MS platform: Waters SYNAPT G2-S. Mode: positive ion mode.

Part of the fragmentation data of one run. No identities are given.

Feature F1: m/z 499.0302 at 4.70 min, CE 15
231.086 / 999 | 242.137 / 587 | 342.936 / 618 | 359.807 / 474 | 411.013 / 937 | 421.087 / 814 | 428.074 / 587 | 432.693 / 855 | 445.062 / 484 | 446.082 / 494

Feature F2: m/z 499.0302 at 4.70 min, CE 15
154.018 / 233 | 236.908 / 110 | 241.229 / 141 | 318.072 / 999 | 361.695 / 114 | 381.750 / 141 | 400.945 / 141 | 404.958 / 123 | 418.320 / 114 | 475.913 / 119

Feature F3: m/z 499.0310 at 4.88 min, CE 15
59.921 / 343 | 203.997 / 307 | 226.084 / 313 | 321.864 / 289 | 367.870 / 373 | 406.368 / 253 | 408.309 / 277 | 430.331 / 999 | 443.930 / 548 | 492.471 / 247

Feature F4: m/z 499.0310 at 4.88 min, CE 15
318.327 / 66 | 402.997 / 47 | 405.717 / 43 | 455.488 / 67 | 485.031 / 999 | 485.061 / 47 | 485.120 / 51

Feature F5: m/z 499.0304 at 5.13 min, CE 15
129.984 / 359 | 242.299 / 394 | 296.067 / 999 | 302.029 / 302 | 365.395 / 408 | 380.778 / 542 | 400.102 / 478 | 471.794 / 324 | 473.390 / 830 | 475.232 / 556

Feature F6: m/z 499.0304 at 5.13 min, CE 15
239.796 / 358 | 244.776 / 666 | 333.411 / 999 | 360.294 / 308 | 392.350 / 308 | 414.658 / 407 | 416.320 / 271 | 488.300 / 259 | 489.241 / 395 | 492.374 / 333

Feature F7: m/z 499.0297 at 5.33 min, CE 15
103.884 / 999 | 117.140 / 738 | 216.827 / 874 | 217.798 / 568 | 311.950 / 556 | 371.939 / 931 | 412.666 / 760 | 413.130 / 704 | 433.910 / 715 | 443.157 / 760

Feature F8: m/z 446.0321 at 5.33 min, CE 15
161.105 / 263 | 258.126 / 176 | 283.344 / 209 | 343.161 / 209 | 358.685 / 176 | 365.396 / 209 | 379.976 / 252 | 398.208 / 198 | 417.190 / 296 | 443.068 / 999

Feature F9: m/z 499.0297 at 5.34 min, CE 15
129.915 / 165 | 266.702 / 252 | 285.032 / 329 | 327.086 / 165 | 339.390 / 198 | 441.049 / 198 | 457.360 / 999 | 491.910 / 165

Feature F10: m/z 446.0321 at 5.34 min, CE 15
217.151 / 733 | 230.035 / 566 | 269.124 / 899 | 335.974 / 999 | 351.947 / 500 | 388.225 / 766 | 418.699 / 500 | 437.156 / 466

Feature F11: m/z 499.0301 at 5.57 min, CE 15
228.942 / 798 | 236.290 / 554 | 311.725 / 554 | 313.104 / 445 | 347.674 / 999 | 363.048 / 420 | 368.712 / 487 | 416.257 / 781 | 453.038 / 596 | 489.301 / 411

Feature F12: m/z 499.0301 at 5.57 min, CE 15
102.105 / 401 | 266.164 / 777 | 313.344 / 361 | 337.865 / 402 | 337.964 / 999 | 376.461 / 611 | 394.851 / 486 | 413.225 / 416 | 434.325 / 486 | 476.556 / 721

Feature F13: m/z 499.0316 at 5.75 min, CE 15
242.008 / 820 | 300.831 / 999 | 330.691 / 291 | 376.737 / 428 | 388.747 / 505 | 397.147 / 345 | 423.751 / 244 | 433.347 / 250 | 453.745 / 458 | 472.488 / 268

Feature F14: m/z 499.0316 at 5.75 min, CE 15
193.805 / 614 | 334.758 / 289 | 352.087 / 325 | 373.916 / 445 | 388.885 / 999 | 409.971 / 650 | 415.314 / 795 | 426.905 / 397 | 456.290 / 217 | 463.106 / 686

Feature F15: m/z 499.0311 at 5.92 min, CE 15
120.837 / 576 | 133.880 / 562 | 287.764 / 743 | 319.368 / 627 | 340.330 / 627 | 370.210 / 909 | 400.337 / 794 | 408.716 / 551 | 424.092 / 563 | 440.960 / 999

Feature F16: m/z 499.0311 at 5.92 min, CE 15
70.959 / 458 | 213.807 / 479 | 258.838 / 333 | 340.853 / 895 | 358.729 / 333 | 364.299 / 395 | 421.129 / 500 | 451.228 / 437 | 456.510 / 999 | 457.380 / 416

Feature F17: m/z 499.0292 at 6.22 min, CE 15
189.891 / 619 | 202.830 / 542 | 274.883 / 999 | 285.979 / 799 | 290.080 / 447 | 293.198 / 457 | 366.953 / 457 | 408.922 / 733 | 410.105 / 419 | 454.122 / 828

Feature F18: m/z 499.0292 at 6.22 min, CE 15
159.167 / 511 | 304.249 / 534 | 316.735 / 290 | 336.255 / 244 | 352.938 / 325 | 389.286 / 999 | 435.517 / 302 | 452.660 / 651 | 474.493 / 267 | 484.833 / 325

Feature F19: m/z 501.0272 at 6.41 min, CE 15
132.956 / 503 | 161.078 / 617 | 349.108 / 999 | 398.926 / 641 | 422.353 / 481 | 435.114 / 765 | 451.653 / 752 | 475.539 / 641 | 491.439 / 925 | 496.879 / 604

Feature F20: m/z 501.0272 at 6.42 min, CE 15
168.050 / 446 | 196.091 / 446 | 382.372 / 383 | 388.799 / 468 | 400.967 / 404 | 406.373 / 723 | 415.185 / 872 | 419.203 / 999 | 432.248 / 680 | 438.114 / 595

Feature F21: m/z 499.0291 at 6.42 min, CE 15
148.836 / 592 | 157.849 / 407 | 203.799 / 427 | 206.071 / 747 | 258.156 / 727 | 273.292 / 601 | 292.828 / 999 | 369.883 / 504 | 417.261 / 854 | 452.547 / 437

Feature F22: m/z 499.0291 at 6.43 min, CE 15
97.952 / 400 | 120.919 / 959 | 225.855 / 999 | 246.808 / 626 | 252.134 / 386 | 310.250 / 360 | 323.277 / 386 | 415.156 / 333 | 432.255 / 706 | 461.426 / 400

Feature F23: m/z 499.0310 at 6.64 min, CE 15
161.824 / 485 | 193.919 / 723 | 195.240 / 693 | 292.358 / 515 | 322.125 / 336 | 338.674 / 358 | 356.950 / 544 | 360.700 / 440 | 447.103 / 462 | 452.940 / 999

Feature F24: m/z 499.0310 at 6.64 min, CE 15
174.789 / 336 | 262.883 / 287 | 264.714 / 287 | 421.157 / 435 | 422.077 / 514 | 431.292 / 465 | 443.022 / 475 | 461.411 / 702 | 463.101 / 999 | 483.166 / 356

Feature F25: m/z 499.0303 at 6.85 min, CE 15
138.146 / 442 | 149.152 / 509 | 223.282 / 999 | 248.898 / 980 | 296.775 / 547 | 319.081 / 817 | 397.728 / 538 | 400.177 / 509 | 415.995 / 442 | 425.173 / 547

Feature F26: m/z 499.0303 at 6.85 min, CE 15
261.210 / 999 | 282.161 / 508 | 295.855 / 540 | 350.256 / 753 | 365.323 / 720 | 377.190 / 540 | 408.786 / 622 | 448.042 / 753 | 454.131 / 573 | 492.590 / 786

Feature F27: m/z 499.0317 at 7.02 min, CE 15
107.954 / 844 | 185.810 / 385 | 315.901 / 453 | 326.302 / 366 | 338.363 / 552 | 415.511 / 540 | 446.145 / 323 | 458.841 / 354 | 469.456 / 428 | 491.285 / 999

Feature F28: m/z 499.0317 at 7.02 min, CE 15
58.066 / 565 | 125.869 / 478 | 276.319 / 803 | 356.819 / 912 | 385.061 / 521 | 386.935 / 586 | 389.980 / 999 | 440.841 / 478 | 440.888 / 695 | 490.096 / 434

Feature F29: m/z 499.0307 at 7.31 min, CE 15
104.136 / 473 | 226.860 / 463 | 276.797 / 389 | 305.023 / 515 | 354.703 / 652 | 369.266 / 704 | 382.195 / 452 | 457.454 / 999 | 462.475 / 463 | 472.728 / 883

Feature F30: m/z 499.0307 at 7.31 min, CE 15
120.955 / 295 | 121.061 / 310 | 171.169 / 324 | 315.721 / 830 | 367.376 / 999 | 411.764 / 310 | 412.851 / 408 | 443.702 / 310 | 461.670 / 394 | 493.146 / 788

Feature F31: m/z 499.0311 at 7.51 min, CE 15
179.923 / 699 | 286.028 / 562 | 299.894 / 749 | 370.723 / 861 | 371.166 / 524 | 371.885 / 787 | 444.007 / 562 | 448.701 / 712 | 494.580 / 999 | 497.228 / 749

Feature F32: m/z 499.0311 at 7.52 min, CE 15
104.131 / 545 | 211.179 / 454 | 268.315 / 605 | 278.846 / 757 | 345.182 / 620 | 435.795 / 999 | 441.763 / 590 | 453.804 / 530 | 460.457 / 530 | 463.266 / 590

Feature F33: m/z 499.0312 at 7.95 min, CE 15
102.953 / 780 | 274.859 / 583 | 292.209 / 999 | 310.253 / 603 | 313.271 / 562 | 352.958 / 510 | 416.688 / 500 | 440.310 / 666 | 489.442 / 864 | 490.096 / 552

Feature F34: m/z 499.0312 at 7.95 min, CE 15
227.049 / 999 | 254.830 / 449 | 259.978 / 348 | 283.035 / 348 | 411.415 / 405 | 427.881 / 362 | 444.910 / 782 | 448.418 / 492 | 461.338 / 739 | 485.545 / 333

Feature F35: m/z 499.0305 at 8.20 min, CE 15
161.020 / 970 | 216.766 / 799 | 280.127 / 928 | 330.357 / 799 | 338.799 / 814 | 338.865 / 999 | 378.399 / 728 | 406.473 / 728 | 406.698 / 985 | 425.088 / 771

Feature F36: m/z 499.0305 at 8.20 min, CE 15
105.031 / 270 | 118.968 / 270 | 120.076 / 259 | 215.073 / 306 | 218.201 / 717 | 229.750 / 235 | 294.693 / 282 | 297.198 / 364 | 321.813 / 999 | 351.192 / 270

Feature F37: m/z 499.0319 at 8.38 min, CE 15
180.085 / 685 | 266.077 / 550 | 294.229 / 707 | 307.781 / 618 | 363.874 / 876 | 420.038 / 842 | 437.122 / 954 | 441.403 / 674 | 457.419 / 662 | 458.155 / 999

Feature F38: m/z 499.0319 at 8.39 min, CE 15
171.144 / 506 | 246.993 / 324 | 290.157 / 999 | 312.870 / 467 | 356.794 / 415 | 370.132 / 454 | 371.207 / 545 | 381.972 / 428 | 474.371 / 389 | 493.219 / 610

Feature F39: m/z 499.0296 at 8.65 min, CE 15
50.076 / 758 | 227.972 / 456 | 325.653 / 706 | 335.354 / 465 | 341.154 / 680 | 356.778 / 534 | 364.719 / 999 | 481.358 / 465 | 488.659 / 534 | 497.452 / 491

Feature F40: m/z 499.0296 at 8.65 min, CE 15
143.098 / 312 | 236.043 / 195 | 263.261 / 226 | 328.284 / 273 | 395.398 / 203 | 419.351 / 172 | 429.094 / 999 | 436.867 / 195 | 451.222 / 203 | 471.901 / 382

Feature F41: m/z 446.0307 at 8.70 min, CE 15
179.942 / 706 | 190.946 / 532 | 215.747 / 999 | 253.760 / 559 | 297.284 / 550 | 320.664 / 486 | 334.886 / 669 | 391.765 / 522 | 404.237 / 486 | 435.109 / 760

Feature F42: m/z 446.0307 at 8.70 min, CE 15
120.068 / 370 | 165.082 / 426 | 230.974 / 370 | 275.903 / 481 | 283.282 / 426 | 293.222 / 647 | 306.345 / 426 | 365.383 / 462 | 389.038 / 314 | 421.652 / 999

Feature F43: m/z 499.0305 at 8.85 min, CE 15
202.950 / 529 | 240.113 / 490 | 295.185 / 480 | 311.977 / 519 | 336.022 / 460 | 410.120 / 735 | 422.309 / 999 | 433.005 / 539 | 479.032 / 598 | 481.456 / 852

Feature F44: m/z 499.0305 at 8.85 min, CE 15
230.791 / 202 | 234.147 / 240 | 315.252 / 253 | 316.025 / 266 | 330.970 / 455 | 399.922 / 190 | 436.965 / 341 | 439.655 / 228 | 456.361 / 291 | 495.877 / 999

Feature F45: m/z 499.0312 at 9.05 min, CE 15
128.829 / 548 | 145.849 / 685 | 295.142 / 813 | 310.157 / 568 | 373.272 / 617 | 402.430 / 539 | 417.078 / 999 | 418.271 / 509 | 437.485 / 588 | 471.698 / 558

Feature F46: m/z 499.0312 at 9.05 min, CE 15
196.062 / 500 | 234.031 / 428 | 278.739 / 392 | 293.836 / 357 | 353.169 / 500 | 362.302 / 500 | 369.156 / 428 | 374.349 / 410 | 413.782 / 999 | 428.720 / 874

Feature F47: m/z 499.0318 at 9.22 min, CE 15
137.104 / 520 | 228.934 / 471 | 266.906 / 999 | 305.805 / 398 | 329.890 / 560 | 350.203 / 422 | 383.237 / 414 | 407.265 / 723 | 422.316 / 414 | 453.210 / 471

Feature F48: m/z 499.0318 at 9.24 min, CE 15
70.120 / 999 | 318.322 / 451 | 410.385 / 451

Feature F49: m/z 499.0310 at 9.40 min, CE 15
51.063 / 490 | 102.999 / 579 | 119.024 / 999 | 146.065 / 480 | 151.032 / 519 | 228.055 / 589 | 333.072 / 549 | 335.192 / 719 | 374.194 / 979 | 375.279 / 739

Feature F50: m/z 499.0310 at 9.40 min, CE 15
57.971 / 999 | 207.147 / 423 | 219.077 / 350 | 299.945 / 664 | 317.708 / 507 | 331.168 / 556 | 336.259 / 423 | 353.141 / 338 | 359.117 / 410 | 469.814 / 664

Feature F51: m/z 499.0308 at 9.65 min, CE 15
189.902 / 466 | 195.856 / 542 | 254.058 / 752 | 258.162 / 676 | 344.070 / 999 | 353.762 / 628 | 355.779 / 504 | 411.357 / 533 | 436.925 / 761 | 470.461 / 723

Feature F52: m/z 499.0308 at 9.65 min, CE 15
144.954 / 621 | 239.009 / 999 | 256.130 / 390 | 325.959 / 719 | 394.172 / 390 | 416.250 / 658 | 422.173 / 378 | 427.924 / 378 | 455.546 / 658 | 461.312 / 573

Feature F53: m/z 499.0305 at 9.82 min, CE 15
166.815 / 339 | 196.046 / 999 | 267.928 / 377 | 289.095 / 386 | 373.299 / 462 | 398.189 / 415 | 402.651 / 434 | 463.476 / 443 | 483.736 / 358 | 488.801 / 386

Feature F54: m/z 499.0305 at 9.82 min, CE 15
117.903 / 276 | 268.201 / 213 | 306.372 / 244 | 359.007 / 213 | 360.016 / 276 | 414.280 / 999 | 434.651 / 361 | 436.049 / 797 | 469.450 / 213 | 471.290 / 638

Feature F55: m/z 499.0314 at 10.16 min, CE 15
93.967 / 530 | 263.830 / 530 | 303.930 / 620 | 331.690 / 560 | 331.925 / 530 | 337.138 / 605 | 367.268 / 848 | 377.351 / 999 | 382.721 / 545 | 448.886 / 620

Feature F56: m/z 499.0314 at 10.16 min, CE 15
156.030 / 466 | 333.674 / 799 | 340.194 / 755 | 352.210 / 999 | 397.831 / 777 | 402.693 / 400 | 450.100 / 999 | 462.168 / 444 | 478.504 / 843 | 489.741 / 799

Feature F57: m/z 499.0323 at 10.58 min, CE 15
67.079 / 765 | 214.777 / 679 | 229.742 / 999 | 240.217 / 801 | 390.467 / 666 | 393.846 / 555 | 395.900 / 542 | 464.393 / 567 | 464.408 / 629 | 475.449 / 654

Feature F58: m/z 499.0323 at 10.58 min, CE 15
130.973 / 628 | 250.225 / 999 | 285.342 / 510 | 388.019 / 999 | 399.795 / 571 | 407.698 / 550 | 429.710 / 775 | 430.294 / 449 | 447.912 / 550 | 467.985 / 571

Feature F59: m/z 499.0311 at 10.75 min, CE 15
114.052 / 321 | 193.190 / 413 | 297.366 / 545 | 299.205 / 350 | 323.897 / 390 | 324.856 / 327 | 326.202 / 999 | 326.357 / 327 | 402.220 / 557 | 479.148 / 603

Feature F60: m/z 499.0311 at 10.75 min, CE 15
149.942 / 682 | 159.832 / 476 | 304.054 / 476 | 306.213 / 999 | 385.103 / 809 | 415.799 / 571 | 417.292 / 634 | 440.221 / 507 | 486.102 / 793 | 495.351 / 983

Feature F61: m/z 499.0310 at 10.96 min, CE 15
117.838 / 825 | 174.074 / 581 | 181.925 / 941 | 265.913 / 999 | 266.789 / 593 | 307.083 / 558 | 403.700 / 720 | 469.560 / 871 | 478.231 / 534 | 490.049 / 581

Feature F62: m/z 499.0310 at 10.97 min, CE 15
281.280 / 999 | 330.854 / 747 | 346.983 / 479 | 388.769 / 285 | 429.923 / 512 | 439.539 / 386 | 445.826 / 378 | 469.345 / 378 | 488.727 / 353 | 494.381 / 588

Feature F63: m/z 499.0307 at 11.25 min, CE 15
186.024 / 412 | 331.883 / 420 | 335.896 / 999 | 352.195 / 442 | 399.489 / 549 | 409.471 / 526 | 417.123 / 480 | 454.043 / 450 | 464.809 / 427 | 496.670 / 770

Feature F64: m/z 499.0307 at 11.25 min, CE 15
110.057 / 340 | 181.025 / 408 | 265.985 / 394 | 281.016 / 315 | 323.222 / 329 | 342.180 / 381 | 376.362 / 355 | 387.650 / 355 | 429.701 / 999 | 485.492 / 644

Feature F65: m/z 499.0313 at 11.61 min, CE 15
209.081 / 885 | 231.175 / 860 | 248.957 / 771 | 261.200 / 746 | 316.862 / 873 | 416.802 / 847 | 437.133 / 797 | 438.129 / 999 | 472.179 / 911 | 496.738 / 936

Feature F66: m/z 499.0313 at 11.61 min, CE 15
50.041 / 964 | 161.039 / 350 | 219.986 / 421 | 283.287 / 403 | 286.929 / 333 | 344.946 / 683 | 396.371 / 999 | 430.944 / 736 | 448.398 / 579 | 483.821 / 456

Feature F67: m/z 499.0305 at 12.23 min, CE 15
166.101 / 605 | 221.760 / 614 | 229.121 / 623 | 260.290 / 550 | 348.741 / 733 | 350.722 / 999 | 354.703 / 522 | 360.700 / 550 | 458.166 / 504 | 466.323 / 513

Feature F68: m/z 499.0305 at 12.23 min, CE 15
160.011 / 545 | 235.003 / 599 | 237.060 / 690 | 331.702 / 818 | 392.769 / 890 | 417.944 / 708 | 465.869 / 545 | 477.816 / 818 | 478.029 / 999 | 494.318 / 763

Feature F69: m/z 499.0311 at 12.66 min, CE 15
53.922 / 509 | 79.915 / 999 | 83.947 / 534 | 97.024 / 378 | 238.827 / 366 | 308.717 / 505 | 334.256 / 401 | 360.890 / 395 | 412.760 / 412 | 442.156 / 378

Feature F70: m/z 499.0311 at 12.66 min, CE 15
55.027 / 460 | 184.168 / 491 | 238.910 / 270 | 282.934 / 745 | 334.819 / 365 | 340.029 / 412 | 346.219 / 999 | 398.120 / 650 | 427.149 / 301 | 464.233 / 301

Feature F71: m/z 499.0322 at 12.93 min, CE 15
60.968 / 680 | 105.036 / 627 | 112.067 / 755 | 191.887 / 670 | 209.053 / 999 | 270.164 / 872 | 327.808 / 733 | 335.031 / 744 | 390.438 / 839 | 394.448 / 755

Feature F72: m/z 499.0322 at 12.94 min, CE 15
198.980 / 324 | 231.233 / 428 | 252.065 / 297 | 266.738 / 324 | 364.272 / 337 | 384.274 / 363 | 409.116 / 441 | 458.730 / 311 | 464.536 / 999 | 486.277 / 610

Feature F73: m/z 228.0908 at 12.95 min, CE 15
75.975 / 441 | 93.100 / 188 | 105.048 / 162 | 162.164 / 603 | 168.050 / 264 | 180.968 / 172 | 190.221 / 183 | 193.205 / 284 | 200.098 / 172 | 228.090 / 999

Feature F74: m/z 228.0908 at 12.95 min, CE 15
104.040 / 194 | 104.044 / 228 | 116.052 / 239 | 117.018 / 390 | 119.838 / 363 | 125.945 / 240 | 140.052 / 226 | 150.046 / 431 | 189.129 / 205 | 228.092 / 999

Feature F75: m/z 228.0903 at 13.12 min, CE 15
80.871 / 144 | 104.045 / 377 | 106.928 / 314 | 139.047 / 111 | 140.058 / 83 | 150.046 / 112 | 156.076 / 262 | 168.046 / 82 | 173.063 / 189 | 228.090 / 999

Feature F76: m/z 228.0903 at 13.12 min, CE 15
57.018 / 68 | 93.030 / 80 | 104.046 / 390 | 125.053 / 193 | 140.052 / 100 | 150.050 / 108 | 166.058 / 81 | 168.049 / 84 | 185.077 / 73 | 228.090 / 999

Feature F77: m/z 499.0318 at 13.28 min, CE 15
125.908 / 258 | 150.188 / 241 | 155.084 / 241 | 271.238 / 269 | 295.349 / 258 | 331.876 / 323 | 346.798 / 228 | 383.192 / 304 | 411.401 / 235 | 460.038 / 999

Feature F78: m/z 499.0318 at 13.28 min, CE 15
140.176 / 82 | 220.052 / 215 | 238.219 / 108 | 316.046 / 111 | 332.040 / 999 | 371.191 / 101 | 392.228 / 127 | 425.765 / 101 | 470.344 / 232 | 483.044 / 150

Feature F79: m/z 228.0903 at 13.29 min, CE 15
68.044 / 76 | 96.884 / 87 | 104.044 / 169 | 125.054 / 291 | 128.852 / 78 | 132.038 / 106 | 140.056 / 125 | 151.049 / 79 | 185.077 / 151 | 228.091 / 999

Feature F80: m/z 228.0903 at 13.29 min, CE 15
82.038 / 101 | 92.055 / 86 | 104.043 / 61 | 150.045 / 77 | 150.050 / 60 | 156.076 / 128 | 168.047 / 108 | 168.069 / 58 | 185.077 / 99 | 228.089 / 999

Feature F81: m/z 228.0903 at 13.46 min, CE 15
104.044 / 199 | 122.054 / 108 | 125.055 / 232 | 140.057 / 136 | 150.048 / 121 | 156.075 / 116 | 168.048 / 275 | 183.236 / 159 | 185.074 / 96 | 228.090 / 999

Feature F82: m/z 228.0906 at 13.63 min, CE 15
95.043 / 157 | 117.017 / 222 | 139.046 / 211 | 150.049 / 231 | 156.072 / 244 | 157.994 / 167 | 181.920 / 193 | 190.809 / 999 | 196.230 / 151 | 228.092 / 683

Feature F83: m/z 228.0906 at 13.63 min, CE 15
95.054 / 130 | 104.042 / 406 | 104.047 / 269 | 105.048 / 181 | 110.031 / 162 | 139.048 / 529 | 150.048 / 209 | 208.156 / 154 | 213.066 / 197 | 228.089 / 999

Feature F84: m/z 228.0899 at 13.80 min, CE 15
65.036 / 112 | 73.079 / 93 | 104.045 / 101 | 125.055 / 144 | 149.885 / 99 | 150.050 / 157 | 153.048 / 94 | 185.074 / 244 | 192.897 / 99 | 228.090 / 999

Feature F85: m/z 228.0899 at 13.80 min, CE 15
104.047 / 216 | 125.055 / 360 | 143.962 / 167 | 150.046 / 252 | 156.074 / 167 | 168.051 / 207 | 184.065 / 315 | 186.081 / 180 | 199.777 / 252 | 228.091 / 999

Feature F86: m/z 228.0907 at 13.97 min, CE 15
56.065 / 666 | 92.910 / 402 | 94.999 / 418 | 103.871 / 395 | 104.045 / 797 | 124.862 / 433 | 150.047 / 410 | 160.040 / 379 | 181.033 / 449 | 228.089 / 999

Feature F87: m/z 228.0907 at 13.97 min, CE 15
104.044 / 999 | 139.047 / 196 | 140.024 / 138 | 150.046 / 581 | 156.075 / 291 | 168.048 / 150 | 185.075 / 202 | 210.173 / 259 | 213.072 / 127 | 228.090 / 927

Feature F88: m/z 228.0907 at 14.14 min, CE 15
115.926 / 637 | 129.141 / 412 | 130.060 / 462 | 139.046 / 774 | 141.061 / 524 | 168.047 / 662 | 173.117 / 687 | 178.118 / 999 | 181.980 / 749 | 228.089 / 974

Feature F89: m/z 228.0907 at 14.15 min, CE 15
62.983 / 147 | 104.044 / 280 | 111.035 / 117 | 125.051 / 163 | 139.050 / 302 | 140.055 / 315 | 180.906 / 488 | 185.074 / 302 | 213.068 / 132 | 228.089 / 999

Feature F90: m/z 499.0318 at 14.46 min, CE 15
101.972 / 564 | 142.911 / 359 | 193.069 / 199 | 237.151 / 278 | 276.928 / 272 | 306.079 / 205 | 372.051 / 999 | 425.932 / 202 | 443.449 / 284 | 493.341 / 214

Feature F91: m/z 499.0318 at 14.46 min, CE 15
57.985 / 256 | 173.862 / 359 | 187.928 / 255 | 328.715 / 397 | 335.314 / 999 | 428.890 / 474 | 450.005 / 243 | 468.122 / 397 | 473.544 / 307 | 477.213 / 448

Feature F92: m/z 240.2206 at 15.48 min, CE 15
55.011 / 150 | 56.037 / 240 | 79.106 / 613 | 86.003 / 466 | 117.946 / 171 | 186.864 / 153 | 191.798 / 400 | 216.832 / 999 | 232.852 / 425 | 240.222 / 202

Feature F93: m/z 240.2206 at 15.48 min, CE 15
91.069 / 451 | 150.189 / 292 | 164.010 / 341 | 189.234 / 183 | 201.946 / 256 | 205.972 / 183 | 217.788 / 244 | 230.974 / 645 | 240.219 / 999

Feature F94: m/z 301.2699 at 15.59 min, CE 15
178.222 / 59 | 215.106 / 51 | 240.220 / 999 | 271.716 / 57

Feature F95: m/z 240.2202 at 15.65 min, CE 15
63.930 / 999 | 106.976 / 368 | 114.939 / 579 | 126.925 / 710 | 138.978 / 381 | 180.929 / 579 | 185.925 / 473 | 220.010 / 381 | 224.769 / 697 | 240.220 / 657

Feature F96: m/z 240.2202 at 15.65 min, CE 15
61.994 / 185 | 75.919 / 493 | 92.992 / 999 | 109.095 / 234 | 143.990 / 333 | 153.937 / 173 | 240.217 / 321

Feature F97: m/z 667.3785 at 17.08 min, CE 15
84.941 / 999 | 133.082 / 243 | 199.930 / 922 | 225.951 / 426 | 346.033 / 540 | 410.965 / 156 | 488.666 / 171 | 511.928 / 147 | 583.848 / 182 | 658.469 / 347

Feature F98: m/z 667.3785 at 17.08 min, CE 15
105.065 / 442 | 126.154 / 206 | 186.886 / 149 | 279.952 / 999 | 461.913 / 233 | 506.794 / 179 | 522.401 / 202 | 533.590 / 236 | 597.348 / 458 | 621.574 / 149

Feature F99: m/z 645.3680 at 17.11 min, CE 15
102.064 / 521 | 105.065 / 649 | 107.047 / 608 | 121.062 / 678 | 133.079 / 470 | 248.931 / 999 | 289.147 / 485 | 467.514 / 622 | 478.157 / 536 | 555.893 / 601

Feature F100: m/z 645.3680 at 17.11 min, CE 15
77.037 / 475 | 89.056 / 500 | 105.063 / 999 | 150.116 / 575 | 178.057 / 587 | 335.284 / 487 | 386.308 / 674 | 417.907 / 487 | 498.654 / 687 | 563.319 / 774
